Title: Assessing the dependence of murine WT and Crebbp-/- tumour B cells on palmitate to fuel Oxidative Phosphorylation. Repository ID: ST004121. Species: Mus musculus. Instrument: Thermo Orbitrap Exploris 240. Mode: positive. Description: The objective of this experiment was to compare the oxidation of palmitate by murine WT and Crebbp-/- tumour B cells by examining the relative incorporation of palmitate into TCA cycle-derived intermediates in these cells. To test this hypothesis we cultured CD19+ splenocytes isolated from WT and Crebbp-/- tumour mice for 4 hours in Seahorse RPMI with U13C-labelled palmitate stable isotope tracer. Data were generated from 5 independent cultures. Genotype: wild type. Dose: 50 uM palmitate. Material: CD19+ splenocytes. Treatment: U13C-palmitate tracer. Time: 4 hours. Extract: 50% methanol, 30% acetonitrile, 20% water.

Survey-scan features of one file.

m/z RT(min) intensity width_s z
339.621 5.80 2.6e5 59 -
79.125 5.80 2.4e5 11 -
506.205 5.80 1.1e5 14 -
167.163 5.80 1.1e5 11 -
380.174 5.80 1.1e5 12 1
615.262 5.80 7.4e4 9 -
570.458 5.80 5.1e4 67 -
406.203 5.80 4.9e4 24 -
496.445 5.80 4.9e4 11 -
478.337 5.80 4.8e4 10 -
507.341 5.80 4.8e4 8 -
337.224 5.81 6.7e5 17 -
213.123 5.81 2.5e5 379 -
505.222 5.81 1.6e5 17 1
168.069 5.81 1.4e5 35 -
152.047 5.81 1.2e5 88 -
438.305 5.81 1.1e5 12 -
422.185 5.81 1.1e5 23 -
206.102 5.81 5.6e4 25 -
384.213 5.81 4.7e4 70 -
147.092 5.83 6.2e5 35 -
126.139 5.83 5.3e5 6 -
394.190 5.83 1.2e5 16 -
315.301 5.83 1.1e5 121 -
401.195 5.83 8.9e4 59 -
381.188 5.83 7.4e4 14 -
170.100 5.83 6.4e4 18 -
529.336 5.83 5.0e4 6 -
172.116 5.84 5.1e5 57 -
578.274 5.84 1.6e5 49 -
212.108 5.84 1.4e5 7 -
113.090 5.84 9.8e4 107 -
126.142 5.84 8.9e4 10 -
98.060 5.84 7.9e4 200 -
375.171 5.84 6.9e4 12 -
173.092 5.84 5.9e4 15 -
240.123 5.84 5.6e4 58 -
176.128 5.86 9.5e4 12 -
157.097 5.88 1.1e5 33 -
326.160 5.88 5.5e4 76 -
240.109 5.89 2.6e5 11 -
385.197 5.89 1.0e5 35 -
550.709 5.89 8.2e4 27 -
122.097 5.91 4.5e5 5 -
191.111 5.91 7.5e4 18 -
98.071 5.92 1.5e5 4 -
291.069 5.92 6.9e4 25 -
194.102 5.92 6.5e4 27 -
186.124 5.95 5.6e5 5 -
166.975 5.97 5.7e4 11 -
126.091 5.98 5.0e4 45 -
190.107 6.00 4.7e5 20 -
656.253 6.00 1.8e5 86 -
85.076 6.00 1.3e5 4 -
116.062 6.00 6.2e4 13 -
116.087 6.00 5.5e4 8 -
447.691 6.02 5.0e4 6 -
468.390 6.02 4.9e4 38 -
286.176 6.03 5.5e4 13 -
371.123 6.03 5.3e4 8 -
90.055 6.03 4.9e4 202 -
136.087 6.03 4.7e4 80 -
498.281 6.05 2.6e5 14 1
121.087 6.05 2.5e5 12 -
117.068 6.05 2.1e5 9 -
97.991 6.05 8.2e4 25 -
355.186 6.05 5.2e4 13 -
256.059 6.05 4.9e4 15 -
242.158 6.05 4.8e4 38 -
120.084 6.06 6.6e5 12 -
160.097 6.06 2.4e5 30 -
309.148 6.06 1.1e5 15 -
330.169 6.06 8.4e4 13 -
317.171 6.06 5.5e4 25 -
506.348 6.06 4.9e4 10 -
186.124 6.09 5.4e5 10 -
231.134 6.09 1.8e5 33 1
354.202 6.09 9.7e4 12 -
163.116 6.09 8.4e4 5 -
331.172 6.09 6.9e4 11 -
116.073 6.11 4.2e5 7 -
282.120 6.11 3.8e5 13 -
329.165 6.11 1.7e5 16 -
116.053 6.11 9.8e4 9 -
223.169 6.11 5.4e4 31 -
211.133 6.11 4.8e4 26 -
209.069 6.11 4.7e4 21 -
328.156 6.11 4.7e4 19 -
194.048 6.12 1.0e5 11 -
116.076 6.12 9.0e4 10 -
116.089 6.12 8.1e4 8 -
139.018 6.12 6.5e4 56 -
657.256 6.12 6.3e4 24 -
645.127 6.14 7.5e4 48 -
130.159 6.14 6.7e4 33 -
283.123 6.16 6.1e4 13 -
505.120 6.16 5.5e4 11 -
428.239 6.16 5.1e4 14 -
276.196 6.17 2.7e5 227 -
503.124 6.17 1.3e5 10 -
368.600 6.17 5.8e4 7 -
195.123 6.17 5.5e4 27 -
186.124 6.19 4.9e5 4 -
323.175 6.19 9.3e4 9 -
527.157 6.19 5.2e4 19 -
126.103 6.20 1.6e5 4 -
101.071 6.20 1.4e5 6 -
140.082 6.20 7.2e4 6 -
349.994 6.20 5.9e4 10 -
474.144 6.20 5.6e4 8 -
366.211 6.20 5.4e4 23 -
292.036 6.22 2.7e5 14 -
294.033 6.22 9.2e4 14 -
212.137 6.22 7.9e4 24 -
118.086 6.23 7.8e5 6 -
163.116 6.23 4.1e5 6 -
146.081 6.23 1.4e5 10 -
129.066 6.23 8.3e4 68 -
869.155 6.23 4.8e4 11 -
212.089 6.25 4.3e5 18 -
720.020 6.25 1.5e5 10 -
434.039 6.25 1.2e5 131 -
714.029 6.25 7.6e4 7 -
343.006 6.25 7.5e4 10 -
337.125 6.25 5.9e4 7 -
290.002 6.25 5.2e4 11 -
80.948 6.25 4.8e4 22 -
90.091 6.26 6.5e5 404 -
229.122 6.26 1.1e5 12 -
335.128 6.26 7.4e4 10 -
345.003 6.26 5.5e4 14 -
148.060 6.28 4.9e4 20 -
393.169 6.29 5.9e4 6 -
193.095 6.31 1.4e5 13 -
229.155 6.31 9.7e4 8 -
313.983 6.32 4.7e4 11 -
118.086 6.34 7.2e5 22 -
212.090 6.34 5.0e5 7 -
472.555 6.34 5.0e4 5 -
212.089 6.35 4.5e5 25 -
162.107 6.35 6.1e4 7 -
308.091 6.35 5.0e4 29 -
179.041 6.37 4.9e5 9 -
79.230 6.37 1.6e5 8 -
165.055 6.39 2.5e5 12 -
79.008 6.40 1.6e5 7 -
333.169 6.40 1.2e5 11 -
136.076 6.40 9.1e4 11 -
147.092 6.42 5.4e5 21 -
186.124 6.42 4.8e5 18 -
79.452 6.42 1.6e5 7 -
162.107 6.42 1.2e5 4 -
179.041 6.43 7.1e5 4 -
79.674 6.43 1.0e5 6 -
177.043 6.45 7.4e5 9 -
122.097 6.45 4.8e5 41 -
162.107 6.45 1.8e5 13 -
78.786 6.46 1.1e5 7 -
79.896 6.46 5.3e4 6 -
162.108 6.48 2.7e5 7 -
162.119 6.48 6.8e4 11 -
79.674 6.49 1.6e5 4 -
182.190 6.49 7.9e4 26 -
162.141 6.49 5.8e4 8 -
79.230 6.51 3.8e5 8 -
103.039 6.51 3.2e5 11 -
102.091 6.51 1.1e5 16 -
226.993 6.51 4.8e4 24 -
98.071 6.52 2.9e5 6 -
85.076 6.52 2.3e5 7 -
553.558 6.52 6.8e4 18 -
422.548 6.52 5.9e4 16 -
786.165 6.52 5.6e4 8 -
158.981 6.52 4.9e4 26 -
874.074 6.54 2.2e5 15 -
421.549 6.54 1.2e5 13 -
314.544 6.54 4.8e4 12 -
79.008 6.55 4.0e5 9 -
213.101 6.55 1.4e5 10 -
878.068 6.55 5.1e4 23 -
181.038 6.57 5.0e5 11 -
664.058 6.57 1.3e5 17 -
557.053 6.57 9.0e4 14 -
133.079 6.57 5.9e4 22 -
311.549 6.58 1.3e5 10 -
819.074 6.58 7.5e4 12 -
610.056 6.58 6.1e4 19 -
103.087 6.60 7.3e5 6 -
146.118 6.60 5.5e5 6 -
122.096 6.60 4.5e5 4 -
79.452 6.60 4.4e5 11 -
101.071 6.60 2.1e5 5 -
871.079 6.60 1.3e5 18 -
185.128 6.60 9.8e4 30 -
713.026 6.60 9.1e4 10 -
87.055 6.60 7.3e4 4 -
654.072 6.60 6.9e4 12 -
101.060 6.60 5.6e4 19 -
473.554 6.62 1.1e5 11 -
471.557 6.62 1.0e5 11 -
416.556 6.62 8.8e4 8 -
470.558 6.62 6.9e4 11 -
715.023 6.62 6.6e4 13 -
611.055 6.62 6.3e4 12 -
499.057 6.63 4.0e5 14 1
203.081 6.63 3.0e5 42 -
420.551 6.63 1.9e5 13 -
389.057 6.63 1.6e5 11 -
232.044 6.63 1.4e5 9 -
715.096 6.63 9.5e4 9 -
711.102 6.63 9.0e4 10 -
870.080 6.63 8.7e4 23 -
713.567 6.63 6.3e4 17 -
78.564 6.63 6.2e4 13 -
342.044 6.65 9.9e5 14 -
283.050 6.65 9.4e5 13 -
446.054 6.65 9.2e5 13 1
716.061 6.65 6.6e5 14 -
79.230 6.65 6.2e5 10 -
552.060 6.65 5.3e5 18 -
79.008 6.65 5.3e5 7 -
146.118 6.65 5.2e5 5 -
553.059 6.65 5.1e5 17 -
79.452 6.65 5.1e5 5 -
554.057 6.65 4.6e5 18 -
551.062 6.65 4.0e5 11 -
607.060 6.65 3.8e5 16 1
445.055 6.65 3.7e5 15 -
289.041 6.65 3.3e5 13 -
555.056 6.65 3.2e5 18 -
606.062 6.65 3.1e5 17 -
419.552 6.65 3.0e5 8 -
79.674 6.65 3.0e5 11 -
662.061 6.65 2.9e5 13 -
78.786 6.65 2.7e5 13 -
339.048 6.65 2.2e5 14 -
556.054 6.65 2.2e5 14 -
442.060 6.65 2.1e5 13 -
450.048 6.65 1.8e5 11 -
875.073 6.65 1.7e5 18 -
417.555 6.65 1.7e5 10 -
503.051 6.65 1.6e5 12 -
395.048 6.65 1.6e5 16 -
603.066 6.65 1.5e5 18 -
472.555 6.65 1.5e5 6 -
337.051 6.65 1.4e5 10 -
365.550 6.65 1.3e5 6 -
366.549 6.65 1.2e5 8 -
495.063 6.65 1.2e5 12 -
79.896 6.65 1.2e5 12 -
443.058 6.65 1.1e5 15 -
312.547 6.65 1.1e5 11 -
230.047 6.65 1.1e5 15 -
234.041 6.65 9.3e4 11 -
367.548 6.65 8.5e4 6 -
715.105 6.65 8.3e4 13 -
310.550 6.65 7.7e4 11 -
183.035 6.65 7.4e4 12 -
666.055 6.65 7.3e4 7 -
821.071 6.65 6.9e4 9 -
180.038 6.65 5.7e4 8 -
558.051 6.65 5.4e4 6 -
291.038 6.65 5.3e4 15 -
505.049 6.65 5.2e4 13 -
199.108 6.65 5.0e4 26 -
266.233 6.65 4.7e4 32 -
721.055 6.66 8.2e5 14 1
444.057 6.66 7.2e5 12 -
181.038 6.66 6.1e5 6 -
605.063 6.66 3.8e5 14 -
658.067 6.66 3.4e5 12 -
660.064 6.66 3.4e5 15 -
497.060 6.66 3.3e5 13 -
391.053 6.66 3.2e5 14 -
418.554 6.66 3.0e5 9 -
393.051 6.66 2.8e5 14 -
873.076 6.66 2.5e5 22 -
344.041 6.66 2.4e5 10 -
550.063 6.66 2.2e5 14 -
656.070 6.66 1.6e5 18 -
604.065 6.66 1.5e5 10 -
341.045 6.66 1.2e5 16 -
364.552 6.66 8.5e4 12 -
313.546 6.66 6.7e4 19 -
549.065 6.66 6.7e4 6 -
114.055 6.66 5.9e4 45 -
874.573 6.66 5.0e4 23 -
712.567 6.66 4.9e4 22 -
164.143 6.68 4.8e5 74 -
872.077 6.68 2.6e5 9 -
876.071 6.68 1.6e5 13 1
392.052 6.68 7.9e4 5 -
714.565 6.68 7.6e4 8 1
474.553 6.68 7.0e4 10 -
175.123 6.69 6.3e5 8 -
212.088 6.69 3.6e5 25 -
380.149 6.71 1.0e5 9 -
122.097 6.72 4.6e5 23 -
147.092 6.72 4.4e5 17 -
166.053 6.72 1.5e5 12 -
203.139 6.72 6.2e4 20 -
212.137 6.74 8.9e4 16 -
100.078 6.74 4.9e4 11 -
118.086 6.75 7.9e5 7 -
95.061 6.75 7.6e5 5 -
186.124 6.75 4.2e5 9 -
192.138 6.75 2.6e5 33 1
720.020 6.75 1.4e5 6 -
716.026 6.75 1.4e5 6 -
229.122 6.75 8.4e4 6 -
722.017 6.75 8.2e4 6 -
343.006 6.75 7.6e4 7 -
335.128 6.75 6.2e4 6 -
290.002 6.75 5.6e4 6 -
212.088 6.77 5.2e5 13 -
247.058 6.77 4.4e5 9 1
718.023 6.77 1.8e5 6 -
156.984 6.77 1.1e5 41 -
269.040 6.77 1.1e5 7 -
480.128 6.77 9.9e4 6 -
337.125 6.77 6.6e4 4 -
262.144 6.77 5.6e4 42 -
256.166 6.77 4.9e4 28 -
162.113 6.79 8.5e5 4 -
239.139 6.79 7.3e5 103 1
205.068 6.79 2.6e5 9 -
228.123 6.79 1.6e5 45 -
416.028 6.79 8.2e4 24 -
368.600 6.79 6.0e4 12 -
365.592 6.79 5.4e4 12 -
327.045 6.79 4.8e4 18 -
292.036 6.80 3.2e5 13 -
313.176 6.80 2.8e5 84 1
349.994 6.80 8.0e4 9 -
244.118 6.80 7.9e4 60 -
182.084 6.80 6.2e4 20 -
416.156 6.80 4.8e4 15 -
294.033 6.82 1.4e5 12 -
323.175 6.82 9.9e4 11 -
351.991 6.83 5.9e4 12 -
370.186 6.83 5.3e4 42 -
503.124 6.85 1.9e5 13 -
333.169 6.85 1.2e5 21 -
366.211 6.85 7.6e4 13 -
80.948 6.85 6.1e4 12 -
220.133 6.86 8.5e4 399 -
212.076 6.86 7.6e4 9 -
505.120 6.86 7.4e4 13 -
212.116 6.86 6.5e4 12 -
88.076 6.88 1.9e5 32 -
384.221 6.88 1.4e5 67 -
297.242 6.88 6.9e4 16 -
332.149 6.88 6.4e4 78 -
202.107 6.88 4.7e4 15 -
212.051 6.89 7.2e4 15 -
645.127 6.89 6.3e4 24 -
425.188 6.89 5.9e4 16 -
317.171 6.89 5.0e4 37 -
118.086 6.91 8.3e5 9 -
186.124 6.91 4.5e5 5 -
222.113 6.91 2.9e5 550 -
259.092 6.91 1.4e5 7 -
180.087 6.91 6.1e4 14 -
342.202 6.92 6.9e4 33 -
474.144 6.92 6.9e4 14 -
385.129 6.92 6.6e4 11 -
286.238 6.92 5.2e4 39 -
169.097 6.92 4.8e4 58 -
634.271 6.94 4.8e4 21 -
186.124 6.96 4.1e5 15 -
226.107 6.96 6.0e4 44 -
596.217 6.97 5.9e4 13 -
106.075 6.97 5.4e4 13 -
316.285 6.97 5.2e4 64 -
627.116 6.99 7.7e4 25 -
227.200 6.99 7.2e4 64 -
578.274 7.00 1.8e5 55 -
288.144 7.00 7.3e4 42 -
461.130 7.00 7.1e4 9 -
402.144 7.00 7.0e4 18 -
468.390 7.00 4.9e4 16 -
291.069 7.02 1.5e5 20 -
168.077 7.02 1.3e5 8 -
212.034 7.02 7.3e4 17 -
317.154 7.02 6.5e4 53 -
118.086 7.03 8.1e5 11 -
88.076 7.03 1.9e5 21 -
445.666 7.03 9.8e4 26 -
290.035 7.05 1.0e5 15 -
434.039 7.05 9.6e4 30 -
406.223 7.05 6.7e4 45 -
258.153 7.05 6.4e4 92 -
166.975 7.05 5.8e4 21 -
579.278 7.05 5.6e4 79 -
122.097 7.07 3.9e5 8 -
256.059 7.07 7.7e4 22 -
616.288 7.07 4.9e4 19 -
120.066 7.08 6.5e5 4 -
212.139 7.08 8.1e4 17 -
229.118 7.08 5.0e4 38 -
